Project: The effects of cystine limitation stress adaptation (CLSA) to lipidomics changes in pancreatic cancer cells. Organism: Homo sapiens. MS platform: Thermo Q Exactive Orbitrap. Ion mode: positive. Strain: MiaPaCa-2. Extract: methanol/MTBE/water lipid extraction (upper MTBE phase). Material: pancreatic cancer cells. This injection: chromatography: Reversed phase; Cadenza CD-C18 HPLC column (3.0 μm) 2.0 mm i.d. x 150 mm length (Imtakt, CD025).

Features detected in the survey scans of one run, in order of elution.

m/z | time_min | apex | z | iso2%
149.0234 | 2.14 | 1.7e6 | - | -
320.2948 | 2.14 | 1.5e6 | - | -
255.1591 | 2.14 | 1.4e6 | - | -
336.2380 | 2.14 | 1.2e6 | - | -
225.1850 | 2.14 | 1.0e6 | - | -
241.1800 | 2.14 | 9.9e5 | - | -
434.3119 | 2.14 | 9.9e5 | - | -
406.3163 | 2.14 | 9.3e5 | - | -
368.2431 | 2.14 | 8.6e5 | - | -
432.3322 | 2.14 | 7.8e5 | - | -
460.3269 | 2.14 | 7.8e5 | - | -
324.2169 | 2.14 | 7.7e5 | - | -
430.3527 | 2.14 | 6.9e5 | - | -
330.2639 | 2.20 | 2.7e6 | 1 | -
388.2693 | 2.20 | 2.4e6 | - | -
396.2747 | 2.20 | 2.1e6 | - | -
330.3004 | 2.20 | 1.9e6 | - | -
320.2433 | 2.20 | 1.5e6 | - | -
360.2018 | 2.20 | 1.5e6 | - | -
388.3058 | 2.20 | 1.4e6 | - | -
329.0052 | 2.20 | 1.3e6 | - | -
400.3058 | 2.20 | 1.1e6 | - | -
354.2275 | 2.20 | 1.1e6 | - | -
382.2589 | 2.20 | 1.1e6 | - | -
225.1486 | 2.20 | 1.0e6 | - | -
370.2952 | 2.20 | 9.9e5 | - | -
398.2904 | 2.20 | 9.4e5 | - | -
464.2854 | 2.20 | 8.2e5 | - | -
171.1381 | 2.20 | 8.2e5 | - | -
320.1703 | 2.20 | 7.6e5 | - | -
412.3058 | 2.20 | 6.9e5 | - | -
285.2060 | 2.20 | 6.8e5 | - | -
466.2648 | 2.20 | 6.7e5 | - | -
474.3424 | 2.20 | 6.3e5 | - | -
270.2066 | 2.20 | 6.0e5 | - | -
448.3270 | 2.20 | 6.0e5 | - | -
450.3063 | 2.20 | 5.3e5 | - | -
329.2516 | 2.20 | 5.1e5 | - | -
194.1541 | 2.20 | 5.1e5 | - | -
257.1387 | 2.20 | 3.9e5 | - | -
278.1752 | 2.25 | 4.2e6 | - | -
298.2741 | 2.25 | 2.3e6 | - | -
416.3010 | 2.25 | 1.9e6 | - | -
311.1853 | 2.25 | 1.9e6 | - | -
257.1747 | 2.25 | 1.7e6 | - | -
404.3374 | 2.25 | 1.5e6 | - | -
390.3215 | 2.25 | 1.1e6 | - | -
362.2901 | 2.25 | 1.1e6 | - | -
402.3215 | 2.25 | 1.1e6 | - | -
294.2277 | 2.25 | 1.0e6 | - | -
269.1747 | 2.25 | 1.0e6 | - | -
464.3222 | 2.25 | 9.0e5 | - | -
365.2798 | 2.25 | 8.9e5 | - | -
428.3373 | 2.25 | 8.4e5 | - | -
368.2798 | 2.25 | 6.1e5 | - | -
458.3475 | 2.25 | 6.0e5 | - | -
506.3325 | 2.25 | 5.3e5 | - | -
347.2623 | 2.25 | 5.2e5 | - | -
338.2535 | 2.25 | 5.1e5 | - | -
373.2784 | 2.25 | 4.5e5 | - | -
145.1781 | 2.25 | 4.3e5 | - | -
262.2014 | 2.31 | 2.9e6 | - | -
341.3164 | 2.31 | 2.0e6 | - | -
463.3382 | 2.31 | 7.3e5 | - | -
398.3265 | 2.31 | 4.9e5 | - | -
500.3945 | 2.31 | 4.8e5 | - | -
274.2740 | 2.36 | 4.6e6 | - | -
488.3138 | 2.36 | 3.5e6 | - | -
387.1929 | 2.36 | 3.3e6 | - | -
418.2802 | 2.36 | 3.2e6 | - | -
285.1056 | 2.36 | 3.1e6 | - | -
372.3109 | 2.36 | 2.2e6 | - | -
291.0895 | 2.36 | 2.0e6 | - | -
421.2903 | 2.36 | 2.0e6 | - | -
448.2906 | 2.36 | 1.7e6 | - | -
231.1592 | 2.36 | 1.6e6 | - | -
248.1857 | 2.36 | 1.2e6 | - | -
438.2710 | 2.36 | 1.1e6 | - | -
370.3317 | 2.36 | 9.5e5 | - | -
346.2952 | 2.36 | 8.7e5 | - | -
536.3433 | 2.36 | 6.9e5 | - | -
352.2486 | 2.36 | 6.8e5 | - | -
463.3098 | 2.36 | 6.2e5 | - | -
297.2060 | 2.36 | 6.1e5 | - | -
460.3632 | 2.36 | 4.9e5 | - | -
486.3787 | 2.36 | 4.6e5 | - | -
502.3375 | 2.36 | 4.4e5 | - | -
315.2164 | 2.36 | 3.8e5 | - | -
229.1800 | 2.36 | 3.8e5 | - | -
313.3213 | 2.40 | 5.2e6 | - | -
400.3423 | 2.40 | 4.6e6 | - | -
493.3751 | 2.40 | 3.8e6 | - | -
356.3159 | 2.40 | 3.6e6 | - | -
386.3265 | 2.40 | 2.8e6 | - | -
299.2218 | 2.40 | 2.7e6 | - | -
358.2952 | 2.40 | 2.6e6 | - | -
288.2899 | 2.40 | 2.4e6 | - | -
314.2689 | 2.40 | 2.0e6 | - | -
245.1749 | 2.40 | 1.9e6 | - | -
286.2377 | 2.40 | 1.7e6 | - | -
350.2538 | 2.40 | 1.7e6 | - | -
342.3004 | 2.40 | 1.6e6 | - | -
328.2847 | 2.40 | 1.6e6 | - | -
418.3168 | 2.40 | 1.6e6 | - | -
310.2012 | 2.40 | 1.5e6 | - | -
386.2264 | 2.40 | 1.4e6 | - | -
255.1955 | 2.40 | 1.2e6 | - | -
243.1956 | 2.40 | 1.0e6 | - | -
267.1955 | 2.40 | 9.0e5 | - | -
442.3528 | 2.40 | 8.9e5 | - | -
324.2744 | 2.40 | 8.3e5 | - | -
227.2006 | 2.40 | 7.8e5 | - | -
350.1810 | 2.40 | 6.7e5 | - | -
494.2963 | 2.40 | 6.3e5 | - | -
374.3266 | 2.40 | 6.0e5 | - | -
358.3315 | 2.40 | 5.0e5 | - | -
478.2649 | 2.40 | 5.0e5 | - | -
422.2383 | 2.40 | 3.9e5 | - | -
352.2609 | 2.46 | 3.3e6 | - | -
400.2956 | 2.46 | 2.8e6 | - | -
404.2645 | 2.46 | 2.5e6 | - | -
214.2530 | 2.46 | 2.1e6 | - | -
300.2534 | 2.46 | 1.6e6 | - | -
376.3058 | 2.46 | 1.3e6 | - | -
258.2429 | 2.46 | 1.3e6 | - | -
256.2636 | 2.46 | 1.2e6 | - | -
328.3211 | 2.46 | 1.1e6 | - | -
226.2165 | 2.46 | 1.1e6 | - | -
244.2635 | 2.46 | 9.8e5 | - | -
297.2425 | 2.46 | 8.8e5 | - | -
420.3321 | 2.46 | 8.3e5 | - | -
268.2999 | 2.46 | 8.1e5 | - | -
426.3580 | 2.46 | 7.7e5 | - | -
382.3163 | 2.46 | 7.4e5 | - | -
272.2584 | 2.51 | 4.1e6 | - | -
332.2795 | 2.51 | 2.7e6 | - | -
408.2230 | 2.51 | 1.7e6 | - | -
201.1486 | 2.51 | 1.7e6 | - | -
266.1599 | 2.51 | 1.6e6 | - | -
335.1894 | 2.51 | 1.5e6 | - | -
250.2167 | 2.51 | 1.5e6 | - | -
153.1275 | 2.54 | 3.8e6 | - | -
230.2480 | 2.54 | 3.7e6 | - | -
452.3218 | 2.54 | 1.7e6 | - | -
402.3578 | 2.54 | 6.7e5 | - | -
300.2898 | 2.54 | 4.5e5 | - | -
454.2650 | 2.54 | 4.1e5 | - | -
388.2118 | 2.58 | 2.3e6 | - | -
416.3735 | 2.58 | 5.8e5 | - | -
410.2386 | 2.58 | 4.5e5 | - | -
378.2631 | 2.58 | 4.5e5 | - | -
304.2818 | 2.61 | 5.0e6 | - | -
304.2854 | 2.61 | 4.9e6 | - | -
402.2852 | 2.61 | 2.4e6 | - | -
229.2275 | 2.61 | 1.0e6 | - | -
402.2275 | 2.65 | 4.2e6 | 1 | -
416.2431 | 2.65 | 3.8e6 | 1 | -
163.0753 | 2.65 | 3.7e6 | - | -
430.2590 | 2.65 | 3.6e6 | 1 | -
362.2537 | 2.65 | 2.7e6 | - | -
376.2332 | 2.65 | 2.6e6 | - | -
473.3276 | 2.65 | 1.8e6 | - | -
371.2694 | 2.65 | 1.5e6 | - | -
884.5936 | 2.65 | 1.2e6 | - | -
384.3109 | 2.65 | 1.2e6 | - | -
478.3013 | 2.65 | 1.2e6 | - | -
325.2373 | 2.65 | 1.0e6 | - | -
270.1489 | 2.69 | 5.0e6 | 1 | -
840.5677 | 2.69 | 2.8e6 | - | -
451.3141 | 2.69 | 2.1e6 | 2 | -
429.3011 | 2.69 | 1.9e6 | 2 | -
343.2481 | 2.69 | 1.5e6 | - | -
407.2866 | 2.69 | 1.1e6 | - | -
360.3108 | 2.69 | 1.0e6 | - | -
436.2908 | 2.69 | 8.4e5 | - | -
430.3532 | 2.69 | 7.1e5 | - | -
396.2230 | 2.69 | 6.9e5 | - | -
316.1211 | 2.69 | 6.9e5 | - | -
230.2116 | 2.69 | 6.1e5 | - | -
344.2068 | 2.69 | 6.0e5 | - | -
400.2483 | 2.74 | 5.2e6 | 1 | -
386.2327 | 2.74 | 4.1e6 | 1 | -
330.1700 | 2.74 | 4.1e6 | - | -
358.2014 | 2.74 | 2.6e6 | - | -
362.3265 | 2.74 | 1.7e6 | - | -
278.2327 | 2.74 | 1.5e6 | - | -
444.3686 | 2.74 | 1.2e6 | - | -
320.2796 | 2.74 | 1.2e6 | - | -
232.1909 | 2.74 | 7.9e5 | - | -
536.3431 | 2.74 | 7.6e5 | - | -
412.3422 | 2.74 | 6.7e5 | - | -
460.2907 | 2.74 | 6.4e5 | - | -
460.3270 | 2.74 | 6.2e5 | - | -
302.1601 | 2.74 | 5.0e5 | - | -
141.0911 | 2.74 | 5.0e5 | - | -
796.5420 | 2.77 | 5.0e6 | 1 | -
462.3064 | 2.77 | 2.6e6 | 1 | -
298.3470 | 2.77 | 1.5e6 | - | -
520.3481 | 2.77 | 1.1e6 | - | -
492.3171 | 2.77 | 1.0e6 | - | -
414.3579 | 2.77 | 8.1e5 | - | -
358.3317 | 2.77 | 8.0e5 | - | -
490.3013 | 2.77 | 7.2e5 | - | -
342.3004 | 2.77 | 5.7e5 | - | -
394.2074 | 2.77 | 4.7e5 | - | -
550.3223 | 2.77 | 4.0e5 | - | -
422.2389 | 2.77 | 3.9e5 | - | -
288.2534 | 2.81 | 2.9e6 | - | -
316.2849 | 2.81 | 1.0e6 | - | -
274.2377 | 2.81 | 7.5e5 | - | -
257.2111 | 2.81 | 6.2e5 | - | -
213.1122 | 2.81 | 5.0e5 | - | -
370.2591 | 2.81 | 4.5e5 | - | -
368.2924 | 2.86 | 5.0e6 | - | -
271.2268 | 2.86 | 3.1e6 | - | -
354.2768 | 2.86 | 2.6e6 | - | -
399.2507 | 2.91 | 3.5e6 | - | -
318.3155 | 2.91 | 2.6e6 | - | -
344.2795 | 2.91 | 2.3e6 | - | -
167.0341 | 2.91 | 2.1e6 | - | -
500.3712 | 2.91 | 8.6e5 | - | -
223.0965 | 2.91 | 8.3e5 | - | -
597.3405 | 2.91 | 7.0e5 | - | -
296.1857 | 2.94 | 5.3e6 | - | -
191.0704 | 2.94 | 4.9e6 | 1 | -
265.1435 | 2.94 | 4.6e6 | - | -
190.0500 | 2.94 | 4.0e6 | - | -
595.2669 | 2.94 | 2.5e6 | - | -
279.3073 | 2.98 | 2.2e6 | - | -
537.3401 | 2.98 | 2.1e6 | - | -
509.2876 | 2.98 | 1.9e6 | - | -
449.2871 | 3.02 | 4.4e6 | - | -
493.3141 | 3.02 | 3.3e6 | - | -
337.2124 | 3.02 | 1.9e6 | - | -
279.0073 | 3.02 | 1.1e6 | - | -
148.9644 | 3.02 | 5.8e5 | - | -
465.2617 | 3.05 | 2.0e6 | - | -
405.2609 | 3.07 | 3.8e6 | 1 | -
528.4265 | 3.07 | 3.4e6 | 1 | -
372.3109 | 3.07 | 3.1e6 | - | -
486.3792 | 3.07 | 2.5e6 | - | -
428.3374 | 3.07 | 2.2e6 | - | -
472.3635 | 3.07 | 2.1e6 | - | -
331.0934 | 3.07 | 1.6e6 | - | -
421.2353 | 3.07 | 1.1e6 | - | -
383.2788 | 3.07 | 9.6e5 | - | -
530.4051 | 3.07 | 8.8e5 | - | -
510.2914 | 3.07 | 8.5e5 | - | -
484.3998 | 3.12 | 4.5e6 | 1 | -
442.3528 | 3.12 | 2.9e6 | - | -
470.3842 | 3.12 | 2.2e6 | - | -
456.3686 | 3.12 | 1.7e6 | - | -
500.3948 | 3.12 | 1.4e6 | - | -
514.4108 | 3.12 | 1.3e6 | - | -
400.3421 | 3.12 | 1.1e6 | - | -
386.3264 | 3.12 | 1.1e6 | - | -
330.2639 | 3.12 | 1.0e6 | - | -
316.3211 | 3.12 | 9.0e5 | - | -
428.3738 | 3.12 | 8.6e5 | - | -
300.2533 | 3.12 | 8.0e5 | - | -
213.2326 | 3.12 | 6.1e5 | - | -
342.3001 | 3.12 | 5.7e5 | - | -
317.2517 | 3.12 | 4.1e5 | - | -
398.3266 | 3.18 | 3.8e6 | 1 | -
440.3735 | 3.18 | 2.0e6 | - | -
358.2953 | 3.18 | 6.7e5 | - | -
390.3214 | 3.18 | 4.6e5 | - | -
332.2800 | 3.18 | 4.4e5 | - | -
382.3316 | 3.18 | 4.1e5 | - | -
305.3032 | 3.21 | 2.1e6 | - | -
242.2843 | 3.21 | 2.0e6 | - | -
312.2533 | 3.21 | 1.8e6 | - | -
426.3579 | 3.21 | 1.7e6 | 1 | -
412.3422 | 3.21 | 1.1e6 | - | -
396.3321 | 3.21 | 8.9e5 | - | -
416.3006 | 3.21 | 5.7e5 | - | -
228.2687 | 3.21 | 5.6e5 | - | -
492.2803 | 3.21 | 4.0e5 | - | -
472.3271 | 3.21 | 3.3e5 | - | -
468.3085 | 3.26 | 1.8e6 | 1 | -
352.3058 | 3.26 | 1.6e6 | - | -
325.2375 | 3.26 | 8.9e5 | - | -
171.1017 | 3.26 | 7.2e5 | - | -
255.1591 | 3.26 | 7.0e5 | - | -
416.3372 | 3.26 | 5.4e5 | - | -
202.1802 | 3.26 | 5.2e5 | - | -
199.1887 | 3.26 | 4.5e5 | - | -
235.1692 | 3.26 | 4.2e5 | - | -
159.1938 | 3.26 | 4.0e5 | - | -
526.2934 | 3.31 | 4.6e6 | 1 | -
544.3402 | 3.31 | 2.8e6 | 1 | -
308.2796 | 3.31 | 1.8e6 | - | -
332.3477 | 3.31 | 1.7e6 | - | -
332.1350 | 3.31 | 1.0e6 | - | -
384.3474 | 3.31 | 9.6e5 | - | -
283.2269 | 3.31 | 9.6e5 | - | -
300.9925 | 3.31 | 8.7e5 | - | -
416.2281 | 3.31 | 4.7e5 | - | -
316.1764 | 3.35 | 1.9e6 | - | -
264.2535 | 3.35 | 1.7e6 | - | -
504.3535 | 3.35 | 8.8e5 | - | -
452.3132 | 3.35 | 7.9e5 | - | -
403.2326 | 3.35 | 5.9e5 | - | -
448.3422 | 3.35 | 5.8e5 | - | -
436.3050 | 3.35 | 3.9e5 | - | -
306.3001 | 3.35 | 3.2e5 | - | -
315.1744 | 3.38 | 4.5e6 | - | -
416.2942 | 3.38 | 3.1e6 | 1 | -
332.3105 | 3.38 | 2.1e6 | - | -
332.3146 | 3.38 | 2.0e6 | - | -
494.3238 | 3.38 | 1.9e6 | 1 | -
332.2005 | 3.38 | 1.5e6 | - | -
247.2268 | 3.38 | 1.1e6 | - | -
444.3684 | 3.38 | 9.6e5 | - | -
348.3475 | 3.38 | 9.3e5 | - | -
332.5230 | 3.38 | 9.2e5 | - | -
504.3170 | 3.38 | 8.1e5 | - | -
394.2589 | 3.38 | 8.1e5 | - | -
370.3318 | 3.38 | 5.9e5 | - | -
341.3161 | 3.38 | 5.5e5 | - | -
262.2013 | 3.38 | 5.3e5 | - | -
343.2482 | 3.38 | 5.2e5 | - | -
383.3268 | 3.43 | 9.1e5 | - | -
570.3557 | 3.43 | 6.7e5 | - | -
327.0081 | 3.43 | 6.3e5 | - | -
165.0911 | 3.43 | 5.7e5 | - | -
215.1280 | 3.47 | 9.9e5 | - | -
389.2731 | 3.47 | 7.0e5 | - | -
480.3169 | 3.47 | 6.5e5 | - | -
488.3221 | 3.47 | 4.9e5 | - | -
374.2902 | 3.51 | 1.3e6 | - | -
433.3429 | 3.51 | 9.9e5 | - | -
424.3423 | 3.51 | 9.2e5 | - | -
478.3532 | 3.51 | 7.6e5 | - | -
314.2690 | 3.51 | 7.4e5 | - | -
524.2743 | 3.51 | 7.1e5 | - | -
404.2280 | 3.51 | 5.8e5 | - | -
482.3691 | 3.51 | 5.5e5 | - | -
590.4266 | 3.51 | 5.5e5 | - | -
526.3952 | 3.51 | 5.3e5 | - | -
216.1960 | 3.51 | 4.8e5 | - | -
158.1542 | 3.51 | 3.5e5 | - | -
528.3090 | 3.55 | 3.3e6 | 1 | -
430.3894 | 3.55 | 1.4e6 | 1 | -
440.2644 | 3.55 | 8.3e5 | - | -
388.3057 | 3.55 | 8.0e5 | - | -
450.3066 | 3.55 | 7.0e5 | - | -
386.2902 | 3.55 | 6.6e5 | - | -
398.3631 | 3.55 | 6.6e5 | - | -
416.3737 | 3.55 | 6.1e5 | - | -
297.2426 | 3.55 | 5.4e5 | - | -
564.3379 | 3.55 | 5.3e5 | - | -
569.5007 | 3.55 | 4.8e5 | - | -
437.2577 | 3.55 | 4.7e5 | - | -
243.1956 | 3.55 | 3.8e5 | - | -
346.2953 | 3.59 | 2.2e6 | 1 | -
304.2483 | 3.59 | 1.3e6 | - | -
388.3421 | 3.59 | 1.3e6 | - | -
329.2689 | 3.59 | 7.5e5 | - | -
438.3431 | 3.59 | 6.5e5 | - | -
402.3581 | 3.59 | 6.2e5 | - | -
502.3741 | 3.59 | 5.4e5 | - | -
390.3214 | 3.59 | 3.8e5 | - | -
199.1887 | 3.59 | 3.4e5 | - | -
330.3004 | 3.59 | 3.3e5 | - | -
578.3537 | 3.59 | 3.3e5 | - | -
430.2437 | 3.59 | 3.2e5 | - | -
409.3425 | 3.63 | 1.1e6 | 1 | -
374.3267 | 3.63 | 6.6e5 | - | -
227.2007 | 3.63 | 3.6e5 | - | -
359.2624 | 3.63 | 3.4e5 | - | -
227.2483 | 3.63 | 3.3e5 | - | -
532.3121 | 3.63 | 3.3e5 | - | -
401.2731 | 3.63 | 3.2e5 | - | -
520.3435 | 3.68 | 1.2e6 | - | -
372.2382 | 3.68 | 7.6e5 | - | -
458.3479 | 3.68 | 6.4e5 | - | -
394.3165 | 3.68 | 5.1e5 | - | -
432.3230 | 3.68 | 5.0e5 | - | -
239.1279 | 3.68 | 4.5e5 | - | -
270.2064 | 3.68 | 4.2e5 | - | -
392.3006 | 3.68 | 4.2e5 | - | -
360.3108 | 3.68 | 3.9e5 | - | -
288.1743 | 3.72 | 2.7e6 | 1 | -
326.3782 | 3.72 | 1.4e6 | - | -
414.3216 | 3.72 | 1.0e6 | - | -
256.2635 | 3.72 | 7.0e5 | - | -
328.2119 | 3.72 | 6.6e5 | - | -
320.2433 | 3.72 | 4.9e5 | - | -
291.1633 | 3.72 | 3.7e5 | - | -
321.2104 | 3.72 | 3.6e5 | - | -
299.1489 | 3.72 | 3.2e5 | - | -
299.2582 | 3.76 | 1.4e6 | 1 | -
372.3473 | 3.76 | 7.4e5 | - | -
440.3735 | 3.76 | 4.2e5 | - | -
285.2427 | 3.76 | 3.3e5 | - | -
316.2847 | 3.79 | 1.2e6 | - | -
412.3424 | 3.79 | 7.2e5 | - | -
454.3893 | 3.79 | 6.4e5 | - | -
502.3376 | 3.79 | 5.8e5 | - | -
